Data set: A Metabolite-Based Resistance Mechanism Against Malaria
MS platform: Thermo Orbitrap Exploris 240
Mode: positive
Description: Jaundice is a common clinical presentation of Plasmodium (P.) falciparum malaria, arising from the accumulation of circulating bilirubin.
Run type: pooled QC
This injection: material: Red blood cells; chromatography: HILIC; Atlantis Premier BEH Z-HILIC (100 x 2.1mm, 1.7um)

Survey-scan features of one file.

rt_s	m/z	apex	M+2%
566	116.1068	1.1e5	-
566	226.9512	8.6e4	-
567	182.1649	2.1e5	-
567	199.1802	1.1e5	-
568	143.1541	1.3e5	-
568	194.1173	3.9e5	-
568	239.1486	2.6e5	-
568	375.3213	9.1e4	-
568	75.0933	6.7e4	-
571	240.1803	1.4e5	-
571	284.2064	1.3e5	-
572	115.1228	4.9e5	-
572	118.0861	4.5e5	-
572	130.1588	3.3e5	-
572	305.1479	7.8e4	-
573	88.0755	2.5e5	-
573	129.1021	1.7e5	-
573	100.1119	1.6e5	-
573	247.1083	1.1e5	-
573	172.1330	9.1e4	-
573	327.1295	7.4e4	-
574	184.9853	4.6e5	-
575	283.0694	5.1e5	-
575	299.0433	2.8e5	-
575	116.0704	2.3e5	-
575	225.1265	1.1e5	-
576	521.1677	5.7e5	-
576	114.0660	5.4e5	-
576	759.2661	4.3e5	-
576	88.0755	2.8e5	-
576	537.1417	2.3e5	-
576	555.1053	2.2e5	-
576	298.1539	1.9e5	-
576	156.1493	1.4e5	-
576	334.3374	7.5e4	-
576	125.9861	6.7e4	-
577	629.2267	2.0e5	-
577	552.0975	1.5e5	-
577	298.1620	1.3e5	-
578	745.2709	5.3e5	-
578	172.0668	4.5e5	-
578	538.1183	2.0e5	-
578	191.1024	1.8e5	-
578	522.2620	1.5e5	-
578	292.0170	1.1e5	-
578	494.8111	1.0e5	-
578	317.0072	9.8e4	-
579	132.1017	5.0e5	-
579	865.3203	2.9e5	-
579	410.1652	2.7e5	-
579	541.1140	2.0e5	-
579	81.9210	3.7e5	-
579	774.2198	3.6e5	-
579	539.1172	3.2e5	-
579	481.1953	2.9e5	-
579	756.2586	2.7e5	-
579	119.3011	2.4e5	-
579	297.0207	2.1e5	-
579	615.2263	1.6e5	-
579	761.3634	1.4e5	-
580	735.2776	4.0e5	-
580	835.8512	3.8e5	-
580	746.2712	2.9e5	-
580	854.8292	2.7e5	-
580	531.1185	2.5e5	-
580	268.1037	1.6e5	-
581	99.0910	5.1e5	-
581	312.1949	5.0e5	-
581	265.1018	4.8e5	-
581	503.2005	4.5e5	-
581	768.2130	4.3e5	-
581	99.0898	2.8e5	-
581	480.2125	2.5e5	-
581	856.3323	2.5e5	-
581	872.3071	2.0e5	-
581	543.1123	1.5e5	-
582	755.2543	5.9e5	-
582	119.3019	3.4e5	-
582	152.0366	2.7e5	-
582	846.8428	2.4e5	-
582	79.5900	1.6e5	-
582	243.1005	1.4e5	-
583	286.1592	3.8e5	-
583	836.3515	2.4e5	-
583	775.2140	2.3e5	-
583	60.0275	2.0e5	-
583	237.0903	1.6e5	-
584	864.3200	5.6e5	-
584	295.0251	3.7e5	-
584	242.0983	3.3e5	-
584	83.0602	2.5e5	-
584	726.2913	2.4e5	-
584	167.1540	2.2e5	-
584	221.0950	2.2e5	-
584	769.2176	1.6e5	-
584	532.1114	1.6e5	-
584	283.1124	1.3e5	-
585	258.1094	5.3e5	-
585	853.8302	5.3e5	-
585	845.8435	4.6e5	-
585	760.3600	3.3e5	-
585	759.3394	2.1e5	-
585	735.7788	2.1e5	-
585	336.0519	1.6e5	-
585	81.9766	1.4e5	-
586	864.8208	2.8e5	-
586	541.1140	2.3e5	-
586	502.1849	1.7e5	-
586	136.0616	1.3e5	-
587	745.7724	4.2e5	-
587	247.1284	2.6e5	-
588	279.0595	5.7e5	-
588	521.2412	2.7e5	-
588	618.7361	2.7e5	-
588	759.2659	1.8e5	-
588	133.1333	8.5e4	-
589	113.1071	4.5e5	-
589	194.1172	2.5e5	-
589	521.1676	2.0e5	-
589	298.1539	1.6e5	-
589	280.1874	1.0e5	-
589	274.0918	8.9e4	-
589	144.0653	7.6e4	-
590	184.1805	2.3e5	-
590	305.3027	2.0e5	-
590	299.0432	1.4e5	-
590	132.0765	8.7e4	-
591	88.0755	2.7e5	-
591	131.1177	1.9e5	-
591	69.0446	7.8e4	-
591	374.3007	7.4e4	-
591	113.1071	5.3e5	-
591	147.0759	2.4e5	-
591	97.0758	9.2e4	-
591	375.3211	8.0e4	-
592	115.1227	4.5e5	-
592	194.1172	4.0e5	-
592	182.1649	2.1e5	-
592	114.0911	1.5e5	-
592	470.8108	6.5e4	-
592	159.1490	6.4e4	-
593	220.1053	5.1e5	-
593	118.0860	4.4e5	-
594	130.1588	3.2e5	-
594	76.0391	2.8e5	-
595	129.1020	2.4e5	-
595	154.1336	2.3e5	-
596	115.1228	4.3e5	-
596	143.1541	1.4e5	-
596	210.1962	1.0e5	-
596	290.9652	7.9e4	-
597	217.1043	9.1e4	-
597	472.2395	8.3e4	-
598	102.1275	2.5e5	-
598	203.2227	2.2e5	-
598	245.9930	1.1e5	-
599	256.1752	1.3e5	-
599	147.0812	9.2e4	-
599	262.1282	8.1e4	-
600	198.1270	2.8e5	25
600	514.1073	1.4e5	-
600	346.0565	1.1e5	-
600	349.0647	9.9e4	-
600	293.1452	7.4e4	-
600	244.0223	7.3e4	-
600	198.1308	7.1e4	-
600	682.1579	7.0e4	-
601	385.1746	2.7e5	-
601	152.0315	1.9e5	-
601	252.1438	1.8e5	-
601	492.1255	1.5e5	-
601	162.1122	1.0e5	-
601	293.0840	9.5e4	-
602	250.0949	6.2e5	7
602	225.1265	4.2e5	6
602	234.1210	3.9e5	-
602	115.1228	3.7e5	-
602	101.0707	2.3e5	-
602	315.1271	2.2e5	-
602	151.0475	1.9e5	-
602	371.0466	1.5e5	-
602	495.1337	1.4e5	35
602	477.1609	1.3e5	-
602	337.1090	1.2e5	-
602	167.0215	1.2e5	-
602	438.3783	7.3e4	-
602	247.1084	3.4e5	6
602	331.0919	9.3e4	-
602	166.0860	7.9e4	-
602	505.1596	6.7e4	-
602	350.0625	6.4e4	-
603	207.0139	2.5e5	-
603	359.0909	1.6e5	-
603	499.1429	7.5e4	-
603	527.1415	7.4e4	-
603	277.1044	7.2e4	-
603	375.0654	7.1e4	-
604	146.1650	4.4e5	-
604	132.1017	3.6e5	-
605	194.1173	4.1e5	-
607	75.0933	6.9e4	-
608	144.1381	7.2e4	-
610	130.1588	3.2e5	-
611	194.1173	4.0e5	-
612	191.1388	1.0e5	-
613	118.0861	4.8e5	-
613	177.0244	3.6e5	-
613	192.9983	1.5e5	-
614	87.0551	2.8e5	-
614	303.0607	8.0e4	-
614	231.9774	7.0e4	-
614	113.1071	4.5e5	-
614	155.0425	1.1e5	-
614	318.0252	1.1e5	-
614	331.0597	7.8e4	-
614	171.0164	7.8e4	-
614	199.1206	7.7e4	-
614	321.0335	7.4e4	-
615	199.1267	5.9e5	-
615	247.1084	2.2e5	-
615	284.1061	1.5e5	-
615	343.0154	7.3e4	-
615	104.1068	7.0e4	-
616	263.0823	5.1e5	6
616	102.1275	2.7e5	-
616	60.0443	1.6e5	-
616	110.0568	1.3e5	-
616	252.1438	8.1e4	-
616	291.0144	7.8e4	-
616	88.0391	6.8e4	-
618	194.1172	4.2e5	-
618	103.1228	8.3e4	-
619	146.1650	5.0e5	-
621	841.3886	7.2e4	-
624	245.1129	1.0e5	-
627	189.1344	8.9e4	-
627	195.1545	8.8e4	-
630	157.1333	1.0e5	-
630	247.0575	9.3e4	-
631	116.1068	1.0e5	-
632	593.3446	7.3e4	-
633	115.1228	4.2e5	-
633	384.1873	1.2e5	-
634	118.1224	6.7e4	-
636	113.1071	4.2e5	-
638	365.1047	8.5e4	-
638	433.0923	6.4e4	-
639	323.1445	3.5e5	-
639	344.0906	1.1e5	-
639	890.8235	7.0e4	-
640	184.9853	4.6e5	-
645	314.0843	1.3e5	-
645	292.1023	9.1e4	-
646	274.0919	4.6e5	-
646	375.2233	3.1e5	-
651	198.0846	1.7e5	-
651	284.2064	1.3e5	-
652	159.0762	2.2e5	-
652	112.0867	1.3e5	-
654	348.0698	4.1e5	-
657	203.1499	5.5e5	-
657	118.0861	5.0e5	-
657	214.0585	7.3e4	-
658	194.1172	4.0e5	-
658	148.0627	2.1e5	65
658	207.9979	9.6e4	-
658	841.2771	9.4e4	-
658	148.0558	8.2e4	-
659	290.1342	5.3e5	-
659	146.1650	2.2e5	-
659	218.1244	1.3e5	-
659	373.0146	1.1e5	-
659	247.1083	7.3e4	-
659	348.0246	6.8e4	-
660	84.0442	4.4e5	-
660	102.0547	2.9e5	-
660	192.0240	2.9e5	-
660	263.0822	2.0e5	-
660	351.0327	2.0e5	-
660	333.0600	1.5e5	-
660	374.3007	1.3e5	-
660	495.0774	1.2e5	-
660	147.0762	1.1e5	-
660	351.1578	1.0e5	-
660	517.0592	1.0e5	-
660	277.0614	1.0e5	-
660	132.0765	8.6e4	-
660	890.7639	7.7e4	-
660	361.0590	7.5e4	-
660	890.7050	6.7e4	-
660	353.0281	6.4e4	-
661	114.0660	3.4e5	-
661	246.9770	7.4e4	-
662	233.1605	1.0e5	-
662	227.0336	7.9e4	-
662	890.5874	6.7e4	-
663	194.1173	3.8e5	-
663	216.2067	7.9e4	-
664	841.2215	8.0e4	-
664	470.1088	7.1e4	-
664	397.2051	6.5e4	-
666	216.0628	6.0e5	-
666	238.0448	9.7e4	-
668	102.1275	2.5e5	-
671	170.1649	7.9e4	-
677	369.0755	9.5e4	-
677	375.3212	1.7e5	-
677	841.6117	7.7e4	-
679	841.4449	7.1e4	-
680	287.2438	3.6e5	-
680	346.0465	1.9e5	-
680	615.1737	9.6e4	-
681	118.0861	4.3e5	-
681	194.1173	3.7e5	-
681	352.0545	1.2e5	-
681	637.1560	7.3e4	-
681	309.0885	6.6e4	-
689	309.1289	1.7e5	-
689	252.1075	1.1e5	-
691	156.1493	2.0e5	-
692	457.1681	3.7e5	9
692	300.2012	1.1e5	-
692	891.0593	6.9e4	-
695	841.5559	7.1e4	-
696	474.1031	2.0e5	-
697	797.3697	6.6e4	-
699	891.1767	8.4e4	-
699	841.0545	7.6e4	-
700	185.6298	1.8e5	-
700	240.1803	1.5e5	-
700	83.0602	2.0e5	-
700	890.5284	1.2e5	-
701	757.3508	7.1e4	-
701	190.9791	7.0e4	-
702	841.2222	1.7e5	-
702	370.2463	7.1e4	-
703	206.6503	8.1e4	-
704	799.3171	7.7e4	-
705	137.0454	2.1e5	-
705	357.2608	1.5e5	-
705	411.2961	9.6e4	-
705	759.3014	7.7e4	-
706	184.9853	5.1e5	-
706	100.1119	1.9e5	-
706	223.6338	1.0e5	-
706	797.1589	9.1e4	-
707	115.1228	3.7e5	-
707	841.2218	2.3e5	-
707	446.2601	1.1e5	-
707	889.7623	7.6e4	-
708	306.0928	7.0e4	-
709	194.1173	3.9e5	-
709	215.1483	1.5e5	-
709	797.1053	1.2e5	-
709	843.6667	8.2e4	-
709	490.2500	8.2e4	-
709	852.1384	7.9e4	-
710	358.2465	3.0e5	-
710	393.0176	1.4e5	-
710	796.8946	9.3e4	-
710	503.1797	7.7e4	-
710	292.0959	7.4e4	-
710	408.9917	6.6e4	-
710	468.3888	6.6e4	-
711	357.2377	2.0e5	-
711	357.2637	1.9e5	-
711	841.2775	1.8e5	-
711	90.0911	1.2e5	-
711	841.6118	8.3e4	-
712	890.5879	1.7e5	-
712	428.2860	1.7e5	-
712	303.0675	1.1e5	-
712	179.6269	1.0e5	-
712	891.1183	9.8e4	-
712	357.2303	8.9e4	-
712	137.0455	5.7e5	-
712	697.1003	4.6e5	8
712	719.0824	1.7e5	-
712	841.7231	7.6e4	-
713	890.7639	2.3e5	-
713	387.0097	1.7e5	-
713	841.1110	1.4e5	-
713	350.0510	1.2e5	-
713	232.9614	1.2e5	-
713	138.0580	1.2e5	-
713	273.9880	1.1e5	-
713	432.0561	8.4e4	-
714	482.0912	2.9e5	-
714	394.1118	6.6e4	-
715	428.0272	9.2e4	-
716	891.0004	1.6e5	-
716	205.0816	1.0e5	-
717	619.0182	1.6e5	-
718	194.1172	3.6e5	-
718	336.1397	2.0e5	-
718	797.2108	9.5e4	-
718	797.2642	9.3e4	-
719	249.1078	2.3e5	-
719	797.0003	1.3e5	-
719	890.4685	6.8e4	-
